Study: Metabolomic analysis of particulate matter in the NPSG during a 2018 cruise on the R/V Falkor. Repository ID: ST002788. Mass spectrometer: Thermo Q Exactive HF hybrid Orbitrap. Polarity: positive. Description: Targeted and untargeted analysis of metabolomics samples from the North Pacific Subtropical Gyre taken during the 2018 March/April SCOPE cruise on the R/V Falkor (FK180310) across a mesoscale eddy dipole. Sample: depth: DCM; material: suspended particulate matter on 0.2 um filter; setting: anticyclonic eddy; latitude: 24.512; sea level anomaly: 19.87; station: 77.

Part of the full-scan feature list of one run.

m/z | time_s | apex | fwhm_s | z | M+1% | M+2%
179.074 | 566 | 9.3e5 | 21 | 1 | 8 | -
196.007 | 567 | 1.4e6 | 56 | - | - | -
170.994 | 568 | 4.5e5 | 56 | 1 | 13 | 78
156.984 | 571 | 5.7e5 | 53 | 1 | 6 | 35
198.011 | 571 | 4.9e5 | 49 | 1 | 9 | 41
115.958 | 572 | 2.7e5 | 46 | - | - | -
212.095 | 574 | 1.8e6 | 77 | 1 | 7 | -
176.092 | 574 | 6.2e5 | 12 | 1 | 7 | -
258.110 | 576 | 1.2e6 | 13 | 1 | 8 | -
159.017 | 576 | 5.4e5 | 23 | - | - | -
182.033 | 577 | 2.6e6 | 24 | 1 | 9 | 46
132.077 | 577 | 9.2e5 | 18 | - | - | -
161.014 | 577 | 2.3e5 | 19 | - | - | -
141.006 | 578 | 1.6e6 | 19 | 1 | 4 | 42
93.074 | 580 | 7.7e5 | 12 | - | - | -
193.053 | 580 | 7.6e5 | 13 | 1 | 7 | 5
90.056 | 580 | 2.9e5 | 13 | - | - | -
190.107 | 580 | 2.6e5 | 22 | - | - | -
164.067 | 581 | 5.8e6 | 200 | 1 | 11 | 1
111.069 | 581 | 3.8e5 | 16 | - | - | -
123.041 | 582 | 1.3e7 | 200 | 1 | 13 | 14
157.074 | 582 | 1.1e6 | 16 | 1 | 7 | -
181.031 | 582 | 7.9e5 | 196 | - | - | -
206.102 | 582 | 2.6e5 | 15 | - | - | -
95.086 | 585 | 4.5e5 | 574 | - | - | -
126.022 | 585 | 3.4e5 | 17 | - | - | -
209.048 | 589 | 6.6e5 | 16 | 1 | 8 | -
128.954 | 592 | 2.1e6 | 4 | - | - | -
87.092 | 592 | 7.1e5 | 4 | - | - | -
111.092 | 592 | 6.0e5 | 4 | - | - | -
124.087 | 592 | 3.4e5 | 480 | - | - | -
97.077 | 592 | 3.0e5 | 4 | - | - | -
168.066 | 592 | 2.6e5 | 466 | - | - | -
152.071 | 593 | 5.3e5 | 455 | 1 | 14 | -
147.076 | 594 | 1.8e6 | 15 | 1 | 6 | -
130.050 | 594 | 1.1e6 | 12 | - | - | -
166.065 | 594 | 8.6e5 | 199 | - | - | -
111.081 | 594 | 6.1e5 | 593 | - | - | -
84.045 | 595 | 2.7e5 | 15 | - | - | -
88.076 | 595 | 2.4e5 | 206 | - | - | -
153.091 | 596 | 2.6e5 | 563 | - | - | -
171.113 | 599 | 3.9e5 | 213 | - | - | -
372.191 | 603 | 8.2e5 | 13 | - | - | -
377.146 | 603 | 7.1e5 | 11 | - | - | -
122.007 | 603 | 6.2e5 | 195 | - | - | -
80.948 | 603 | 3.5e5 | 4 | - | - | -
312.041 | 604 | 1.1e6 | 75 | - | - | -
97.065 | 604 | 7.5e5 | 617 | - | - | -
62.061 | 607 | 5.8e6 | 80 | 1 | 3 | -
90.056 | 610 | 8.1e5 | 15 | - | - | -
104.071 | 615 | 8.4e5 | 76 | 1 | 5 | -
355.934 | 615 | 2.8e5 | 350 | - | - | -
99.045 | 618 | 2.7e5 | 553 | - | - | -
353.056 | 632 | 6.5e5 | 29 | 1 | 10 | -
124.044 | 633 | 5.8e5 | 200 | - | - | -
128.954 | 635 | 1.6e6 | 4 | - | - | -
186.944 | 635 | 3.1e5 | 59 | - | - | -
309.041 | 638 | 3.9e5 | 144 | - | - | -
130.050 | 649 | 6.1e5 | 15 | 1 | 6 | -
148.060 | 649 | 2.7e6 | 15 | 1 | 6 | -
82.014 | 650 | 9.0e5 | 199 | - | - | -
84.045 | 650 | 4.5e5 | 16 | - | - | -
113.108 | 652 | 3.1e5 | 635 | - | - | -
372.190 | 660 | 6.9e5 | 12 | - | - | -
141.051 | 672 | 2.6e6 | 201 | 1 | 12 | -
198.040 | 674 | 3.7e5 | 29 | - | - | -
367.094 | 690 | 9.9e5 | 136 | 1 | 7 | -
143.049 | 698 | 4.0e5 | 199 | - | - | -
100.025 | 700 | 8.2e5 | 199 | - | - | -
139.018 | 747 | 1.2e6 | 200 | - | - | -
62.061 | 748 | 5.1e6 | 78 | 1 | 3 | -
166.046 | 766 | 3.8e5 | 200 | - | - | -
97.992 | 767 | 1.1e6 | 199 | - | - | -
312.041 | 767 | 8.1e5 | 78 | - | - | -
224.979 | 772 | 3.5e5 | 6 | 1 | 10 | -
296.046 | 773 | 1.0e6 | 197 | - | - | -
183.102 | 774 | 3.7e5 | 537 | - | - | -
137.096 | 774 | 2.8e5 | 520 | - | - | -
123.081 | 775 | 1.5e6 | 554 | 1 | 9 | -
118.065 | 775 | 4.6e5 | 650 | - | - | -
227.128 | 775 | 4.1e5 | 373 | - | - | -
109.065 | 775 | 3.7e5 | 545 | - | - | -
121.101 | 775 | 2.9e5 | 532 | - | - | -
338.342 | 776 | 8.7e5 | 363 | 1 | 24 | -
139.075 | 776 | 3.3e5 | 554 | - | - | -
221.008 | 778 | 1.1e6 | 57 | 1 | 13 | -
202.997 | 779 | 3.2e6 | 59 | 1 | 12 | -
251.991 | 779 | 3.1e5 | 75 | - | - | -
282.279 | 780 | 4.2e5 | 216 | - | - | -
265.004 | 782 | 1.2e6 | 73 | - | - | -
204.995 | 782 | 4.8e5 | 59 | - | - | -
391.958 | 783 | 2.4e6 | 33 | 1 | 16 | -
276.965 | 783 | 2.3e6 | 45 | - | - | -
260.001 | 783 | 5.8e5 | 59 | - | - | -
278.962 | 783 | 4.5e5 | 44 | - | - | -
650.501 | 783 | 3.8e5 | 15 | - | - | -
448.899 | 783 | 2.9e5 | 27 | - | - | -
494.869 | 783 | 2.6e5 | 34 | 1 | 33 | -
333.969 | 783 | 2.7e5 | 38 | - | - | -
293.991 | 783 | 2.5e5 | 31 | - | - | -
575.977 | 784 | 3.1e5 | 20 | - | - | -
133.028 | 785 | 1.9e7 | 28 | - | - | -
248.022 | 785 | 9.1e6 | 26 | - | - | -
465.926 | 785 | 4.6e6 | 28 | 1 | 16 | 30
363.016 | 785 | 4.0e6 | 23 | - | - | -
230.995 | 785 | 2.2e6 | 25 | - | - | -
707.998 | 785 | 2.2e6 | 20 | 1 | 19 | 27
350.932 | 785 | 1.7e6 | 34 | 1 | 15 | 26
580.920 | 785 | 1.6e6 | 27 | 1 | 19 | 38
695.914 | 785 | 1.4e6 | 24 | 1 | 18 | 41
822.992 | 785 | 1.0e6 | 20 | 1 | 28 | 35
135.024 | 785 | 9.4e5 | 26 | - | - | -
595.000 | 785 | 6.9e5 | 22 | - | - | -
393.955 | 785 | 6.0e5 | 31 | - | - | -
368.943 | 785 | 5.7e5 | 28 | - | - | -
481.904 | 785 | 5.2e5 | 24 | - | - | -
365.011 | 785 | 5.0e5 | 23 | - | - | -
810.908 | 785 | 4.9e5 | 23 | - | - | -
765.495 | 785 | 3.9e5 | 14 | 1 | 62 | 27
367.958 | 785 | 3.7e5 | 24 | - | - | -
95.044 | 785 | 2.7e5 | 347 | - | - | -
812.905 | 785 | 2.5e5 | 26 | 1 | 20 | -
651.499 | 785 | 2.5e5 | 14 | 1 | 33 | -
460.983 | 785 | 2.4e5 | 21 | - | - | -
593.004 | 788 | 3.1e6 | 21 | 1 | 11 | -
478.010 | 788 | 2.9e6 | 23 | 1 | 6 | 17
250.018 | 788 | 7.8e5 | 26 | - | - | -
596.898 | 788 | 3.1e5 | 23 | - | - | -
252.965 | 788 | 2.6e5 | 31 | 1 | 14 | -
218.975 | 790 | 5.6e5 | 60 | - | - | -
317.991 | 791 | 9.4e5 | 38 | - | - | -
292.942 | 791 | 7.1e5 | 43 | - | - | -
366.910 | 791 | 5.9e5 | 34 | - | - | -
246.021 | 791 | 5.7e5 | 57 | - | - | -
294.975 | 791 | 5.0e5 | 29 | - | - | -
252.977 | 791 | 4.8e5 | 39 | - | - | -
277.965 | 791 | 3.4e5 | 44 | - | - | -
74.097 | 794 | 8.8e5 | 650 | - | - | -
223.977 | 795 | 3.7e5 | 84 | - | - | -
244.024 | 798 | 3.4e6 | 59 | 1 | 14 | -
470.882 | 798 | 2.5e5 | 64 | - | - | -
292.014 | 802 | 2.7e5 | 74 | - | - | -
250.988 | 808 | 1.5e7 | 84 | - | - | -
144.982 | 808 | 2.2e6 | 663 | - | - | -
146.980 | 808 | 1.0e6 | 660 | - | - | -
137.983 | 809 | 1.2e6 | 44 | - | - | -
142.939 | 809 | 6.8e5 | 4 | - | - | -
268.014 | 812 | 1.0e6 | 101 | - | - | -
353.936 | 816 | 6.3e5 | 349 | - | - | -
115.076 | 829 | 3.3e5 | 574 | - | - | -
109.102 | 830 | 3.3e5 | 590 | - | - | -
142.939 | 832 | 1.7e6 | 4 | - | - | -
224.979 | 832 | 5.0e5 | 117 | 1 | 13 | 17
262.888 | 832 | 4.5e5 | 4 | - | - | -
312.041 | 840 | 7.1e5 | 127 | - | - | -
169.086 | 842 | 7.6e5 | 560 | - | - | -
104.071 | 842 | 3.5e5 | 388 | - | - | -
296.046 | 844 | 1.3e6 | 366 | - | - | -
166.046 | 845 | 3.4e5 | 391 | - | - | -
128.954 | 882 | 6.2e5 | 4 | - | - | -
142.939 | 882 | 5.4e5 | 4 | - | - | -
62.983 | 882 | 3.8e5 | 4 | - | - | -
164.921 | 882 | 3.4e5 | 4 | - | - | -
124.044 | 894 | 4.7e5 | 383 | - | - | -
114.092 | 912 | 3.5e5 | 681 | - | - | -
143.049 | 997 | 3.5e5 | 386 | - | - | -
82.014 | 1007 | 8.0e5 | 383 | - | - | -
175.119 | 1017 | 4.0e5 | 38 | - | - | -
141.051 | 1035 | 2.4e6 | 386 | - | - | -
181.031 | 1037 | 5.2e5 | 321 | - | - | -
142.052 | 1080 | 2.9e5 | 384 | - | - | -
197.009 | 1082 | 2.6e5 | 279 | - | - | -
139.018 | 1109 | 1.8e6 | 373 | - | - | -
97.992 | 1120 | 1.8e6 | 371 | - | - | -
100.025 | 1138 | 9.6e5 | 373 | 1 | 15 | -
87.092 | 1138 | 9.2e5 | 4 | - | - | -
118.087 | 1156 | 1.5e6 | 636 | - | - | -
122.007 | 1197 | 1.5e6 | 21 | 1 | 15 | 14
96.958 | 1197 | 4.2e5 | 12 | - | - | -
137.984 | 1197 | 3.3e5 | 28 | - | - | -
203.956 | 1202 | 2.6e5 | 28 | - | - | -
186.944 | 1203 | 3.4e6 | 49 | 1 | 12 | 14
120.972 | 1203 | 1.6e6 | 15 | - | - | -
202.922 | 1203 | 1.2e6 | 40 | - | - | -
162.929 | 1203 | 6.4e5 | 34 | - | - | -
136.950 | 1203 | 3.3e5 | 28 | - | - | -
252.916 | 1203 | 2.5e5 | 63 | - | - | -
122.970 | 1203 | 2.3e5 | 23 | - | - | -
61.040 | 1205 | 8.3e5 | 637 | - | - | -
268.893 | 1205 | 7.8e5 | 50 | - | - | -
530.814 | 1206 | 3.1e5 | 15 | - | - | -
292.908 | 1209 | 2.4e6 | 58 | 1 | 13 | 13
374.857 | 1209 | 4.4e5 | 63 | - | - | -
124.087 | 1209 | 2.3e5 | 22 | - | - | -
308.886 | 1210 | 5.7e5 | 51 | - | - | -
332.901 | 1210 | 3.5e5 | 52 | - | - | -
226.936 | 1211 | 2.3e6 | 49 | 1 | 14 | 16
94.046 | 1211 | 1.1e6 | 12 | - | - | -
359.881 | 1211 | 2.6e5 | 41 | - | - | -
120.972 | 1211 | 1.3e6 | 10 | - | - | -
